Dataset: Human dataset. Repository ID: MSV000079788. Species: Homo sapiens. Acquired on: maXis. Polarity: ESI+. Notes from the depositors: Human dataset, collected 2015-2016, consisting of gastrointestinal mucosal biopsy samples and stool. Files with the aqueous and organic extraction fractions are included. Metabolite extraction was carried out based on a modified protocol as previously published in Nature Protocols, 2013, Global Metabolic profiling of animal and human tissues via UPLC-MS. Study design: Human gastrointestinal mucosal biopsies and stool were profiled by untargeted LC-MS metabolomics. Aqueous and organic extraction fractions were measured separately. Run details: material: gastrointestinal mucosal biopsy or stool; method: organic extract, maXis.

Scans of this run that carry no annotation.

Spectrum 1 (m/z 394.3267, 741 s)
mz,intensity
106.059,1
132.993,1
134.091,24
135.094,1
142.987,1
150.039,1
154.995,1
156.951,1
184.981,1
245.113,1
282.208,1
322.238,3
323.248,3
324.259,1
330.860,1
363.419,1
367.173,1
394.328,100

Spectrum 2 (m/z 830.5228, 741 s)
mz,intensity
124.994,8
146.977,29
184.065,100
185.069,8
206.044,6
339.275,13
489.203,6
506.343,6
526.296,6
625.478,16
626.498,7
647.465,44
648.469,22
729.218,6
771.448,24
772.455,15
773.447,6
830.518,33

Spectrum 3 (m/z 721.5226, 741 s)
mz,intensity
105.067,5
107.081,7
119.081,8
121.097,6
133.096,12
145.095,7
149.127,5
184.065,100
185.068,7
203.170,14
266.271,11
269.212,7
279.254,12
330.262,5
361.255,77
362.260,10
364.244,21
583.476,10

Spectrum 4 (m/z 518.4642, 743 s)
mz,intensity
82.905,8
93.068,8
96.094,7
109.095,8
124.995,6
165.143,7
184.104,8
210.980,7
235.042,7
245.138,7
250.242,13
262.240,100
263.242,33
280.161,9
280.248,28
281.257,8
419.235,6
473.389,6

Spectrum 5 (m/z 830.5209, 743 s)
mz,intensity
132.084,6
146.974,11
184.065,100
185.072,10
191.163,5
203.166,8
213.163,6
471.112,5
489.207,6
524.285,5
625.492,7
626.483,10
647.464,38
648.468,8
649.471,8
771.453,18
772.457,12
830.520,26

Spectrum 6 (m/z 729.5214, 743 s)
mz,intensity
109.099,10
111.112,10
184.064,100
185.066,11
263.226,9
265.236,9
337.258,43
338.260,19
339.271,80
340.277,10
362.259,14
363.262,9
392.270,12
585.494,26
586.492,13
589.489,10
589.522,15
591.496,9

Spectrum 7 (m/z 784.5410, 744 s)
mz,intensity
124.994,5
184.066,100
185.068,11
784.539,11

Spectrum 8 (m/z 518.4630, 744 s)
mz,intensity
88.113,6
111.112,6
124.995,6
154.092,6
165.974,5
184.059,6
249.843,6
250.239,17
252.265,6
262.239,100
262.277,11
263.239,41
264.251,8
265.255,5
280.248,25
280.312,6
281.261,7
518.459,11

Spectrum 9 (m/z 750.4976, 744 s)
mz,intensity
119.080,7
133.096,7
147.109,10
184.064,55
185.067,10
203.168,14
269.211,7
292.284,8
330.260,7
361.253,100
362.256,28
387.267,31
388.268,14
390.255,21
605.515,10
606.517,20
607.519,8
609.487,12

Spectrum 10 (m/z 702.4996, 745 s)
mz,intensity
135.111,10
155.000,11
184.064,21
266.271,23
279.251,15
280.254,11
311.241,16
313.257,42
314.260,14
337.254,100
338.258,25
339.270,91
340.272,24
364.239,33
365.239,10
392.273,13
559.474,10
561.492,17

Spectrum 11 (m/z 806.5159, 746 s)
mz,intensity
124.995,3
146.974,39
184.064,100
185.066,5
465.211,2
601.480,9
602.486,5
603.493,2
623.462,23
624.465,10
625.470,2
627.492,2
747.446,20
748.447,11
749.445,2
806.515,23

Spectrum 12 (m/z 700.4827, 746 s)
mz,intensity
95.082,9
107.081,6
110.102,6
184.063,5
266.268,11
279.252,13
280.254,9
308.274,5
311.237,13
313.255,47
314.259,6
337.253,100
338.259,24
339.269,55
340.270,12
364.238,25
559.472,7
561.485,8

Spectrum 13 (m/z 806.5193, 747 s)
mz,intensity
146.975,48
184.064,100
185.065,2
265.240,2
465.209,2
601.483,15
602.488,5
603.490,2
623.464,32
624.466,10
625.469,5
627.491,3
747.446,20
748.451,10
749.451,3
806.517,37

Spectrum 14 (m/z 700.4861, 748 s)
mz,intensity
133.091,7
135.110,6
137.127,6
263.221,10
266.271,16
279.255,13
292.285,8
311.241,16
313.255,35
337.254,100
338.257,29
339.269,70
340.270,7
364.241,20
365.245,7
559.476,11
560.479,7
561.488,8

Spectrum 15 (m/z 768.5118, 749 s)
mz,intensity
124.994,4
147.108,3
184.065,100
185.068,7
203.171,3
265.236,5
332.283,2
339.273,5
625.482,5
626.483,3
627.501,27
628.503,13
629.509,7
630.523,3
631.529,4
729.444,3
766.528,5

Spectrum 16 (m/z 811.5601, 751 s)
mz,intensity
146.975,11
147.983,2
184.066,100
185.069,5
207.990,3
502.305,5
504.319,3
605.522,3
624.470,3
625.482,3
627.502,6
628.500,2
751.482,7
752.492,3
808.544,5
809.539,5
811.554,4

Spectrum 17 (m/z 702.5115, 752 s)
mz,intensity
95.084,26
121.098,15
135.113,16
184.067,16
265.241,15
266.273,20
279.260,23
311.245,23
313.261,84
314.267,21
337.259,83
338.262,30
339.275,100
340.279,32
364.246,42
561.498,24
562.504,18
563.510,23

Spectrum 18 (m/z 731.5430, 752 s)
mz,intensity
95.084,5
121.099,7
135.111,7
184.066,57
265.241,7
294.302,6
307.287,9
337.261,26
337.301,6
338.263,11
339.275,100
340.278,37
341.283,6
392.276,20
393.276,8
587.506,6
589.491,23
590.499,11

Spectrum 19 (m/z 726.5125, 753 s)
mz,intensity
105.067,6
109.098,9
121.098,8
135.113,7
149.126,5
263.227,6
292.286,8
306.269,6
307.287,7
337.262,100
338.264,22
339.276,59
361.259,19
364.248,5
388.247,5
390.262,15
392.275,9
585.501,10

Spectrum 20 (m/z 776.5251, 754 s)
mz,intensity
91.057,6
133.097,7
145.096,7
146.978,19
159.114,7
184.067,100
186.071,7
361.259,13
362.264,6
385.259,8
387.274,32
388.275,9
389.289,10
392.278,8
597.456,7
637.538,11
721.452,6
731.459,7

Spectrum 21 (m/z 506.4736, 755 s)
mz,intensity
111.116,9
126.028,8
220.867,10
238.245,20
250.190,10
250.245,100
250.286,9
251.246,22
256.260,7
257.264,10
264.260,31
267.265,8
268.258,18
269.257,27
302.285,8
367.277,7
372.196,8
417.253,7

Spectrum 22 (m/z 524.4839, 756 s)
mz,intensity
91.063,2
93.074,2
236.231,3
238.246,9
239.248,5
250.245,100
251.247,17
252.256,4
256.256,4
264.259,22
265.265,6
268.255,9
282.269,3
506.476,3
508.466,2

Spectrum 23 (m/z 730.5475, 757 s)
mz,intensity
121.100,5
135.114,9
184.069,17
294.306,9
307.289,14
308.286,6
337.264,33
338.267,12
339.279,100
340.283,31
367.313,5
390.262,6
391.265,6
392.277,25
587.518,9
589.501,9
589.530,11
590.534,6

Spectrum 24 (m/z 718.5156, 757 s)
mz,intensity
95.082,4
97.102,4
184.068,100
221.213,4
239.229,7
265.244,5
308.284,7
313.264,7
339.282,8
340.278,4
378.257,4
379.264,5
575.482,25
576.486,8
577.497,90
577.591,5
578.501,39
579.506,10

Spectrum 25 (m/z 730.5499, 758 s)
mz,intensity
97.100,4
109.100,5
135.114,8
184.069,17
247.234,5
265.245,8
294.307,8
307.291,11
308.290,7
337.265,26
338.267,14
339.280,100
340.283,24
341.286,6
392.281,18
393.284,7
587.518,7
589.531,12

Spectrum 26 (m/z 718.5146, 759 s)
mz,intensity
95.083,5
97.099,4
109.099,3
111.118,3
123.115,4
135.113,5
137.131,5
149.129,4
184.069,54
239.232,9
265.245,6
282.271,4
308.286,6
339.279,10
575.480,9
577.501,100
578.504,46
579.506,12

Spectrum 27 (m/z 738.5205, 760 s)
mz,intensity
105.067,20
110.101,20
119.088,30
120.963,28
121.100,27
129.069,24
131.083,19
135.113,27
164.003,20
184.070,59
185.070,19
185.129,18
203.176,23
361.264,100
362.265,36
378.269,40
601.500,41
697.452,21

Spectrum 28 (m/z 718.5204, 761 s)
mz,intensity
95.085,5
109.101,4
121.101,2
135.116,3
137.131,3
151.145,3
165.159,2
184.070,17
239.233,9
247.240,5
265.247,8
308.288,5
313.267,2
339.280,6
575.491,3
577.505,100
578.508,41
579.509,12

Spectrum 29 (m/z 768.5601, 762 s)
mz,intensity
95.085,2
105.069,4
109.101,5
124.998,3
164.008,2
184.070,100
185.074,6
203.176,5
330.272,3
339.281,3
341.299,12
342.303,4
482.346,3
627.517,29
628.522,12
629.525,5
766.547,2
768.562,7

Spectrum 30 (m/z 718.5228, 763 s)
mz,intensity
95.085,3
109.101,3
123.114,3
135.117,2
137.132,3
149.132,4
184.071,13
239.233,9
240.239,3
247.236,2
265.249,9
282.276,4
308.290,5
313.270,4
339.282,9
577.508,100
578.509,39
579.513,11
